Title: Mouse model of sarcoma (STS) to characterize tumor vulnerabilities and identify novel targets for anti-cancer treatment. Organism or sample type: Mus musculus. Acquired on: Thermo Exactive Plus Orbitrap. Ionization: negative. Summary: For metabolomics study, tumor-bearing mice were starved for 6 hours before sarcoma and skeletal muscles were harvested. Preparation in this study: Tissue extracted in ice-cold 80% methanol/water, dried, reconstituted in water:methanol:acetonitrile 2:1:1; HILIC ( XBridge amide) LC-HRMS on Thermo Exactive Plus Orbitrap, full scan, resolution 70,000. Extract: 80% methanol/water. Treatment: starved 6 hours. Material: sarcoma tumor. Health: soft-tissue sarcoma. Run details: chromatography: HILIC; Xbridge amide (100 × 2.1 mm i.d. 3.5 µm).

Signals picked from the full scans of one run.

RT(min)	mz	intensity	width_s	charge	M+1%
1.50	81.548	1.3e4	7	-	-
1.50	317.122	1.2e4	6	-	-
1.50	239.066	1.1e4	10	-	-
1.52	407.187	1.4e5	10	1	26
1.52	393.172	1.4e5	11	1	22
1.52	281.122	1.3e5	8	1	17
1.52	79.956	9.1e4	8	-	-
1.52	269.122	8.5e4	8	-	-
1.52	241.072	8.1e4	11	2	51
1.52	501.313	5.4e4	6	-	-
1.52	279.034	5.0e4	10	-	-
1.52	74.290	4.5e4	8	-	-
1.52	421.203	4.4e4	11	-	-
1.52	327.164	4.1e4	10	-	-
1.52	107.050	3.8e4	11	-	-
1.52	289.091	3.8e4	11	-	-
1.52	239.073	3.7e4	7	-	-
1.52	249.078	3.6e4	10	-	-
1.52	659.343	3.3e4	8	-	-
1.52	267.106	2.9e4	8	-	-
1.52	211.042	2.9e4	6	-	-
1.52	335.169	2.7e4	8	-	-
1.52	184.018	2.6e4	6	-	-
1.52	417.210	2.4e4	6	-	-
1.52	275.075	1.1e4	7	-	-
1.52	267.098	9.7e3	7	-	-
1.52	119.049	7.0e3	8	-	-
1.55	388.253	1.2e5	7	1	23
1.55	126.905	1.2e5	6	-	-
1.55	386.237	6.6e4	7	-	-
1.55	178.880	5.6e4	10	-	-
1.55	236.096	5.5e4	10	-	-
1.55	341.180	5.3e4	10	-	-
1.55	173.991	5.0e4	10	-	-
1.55	234.064	4.5e4	6	-	-
1.55	321.153	4.0e4	7	-	-
1.55	291.125	3.6e4	4	-	-
1.55	307.138	3.4e4	8	-	-
1.55	255.106	3.2e4	8	-	-
1.55	355.195	2.9e4	6	-	-
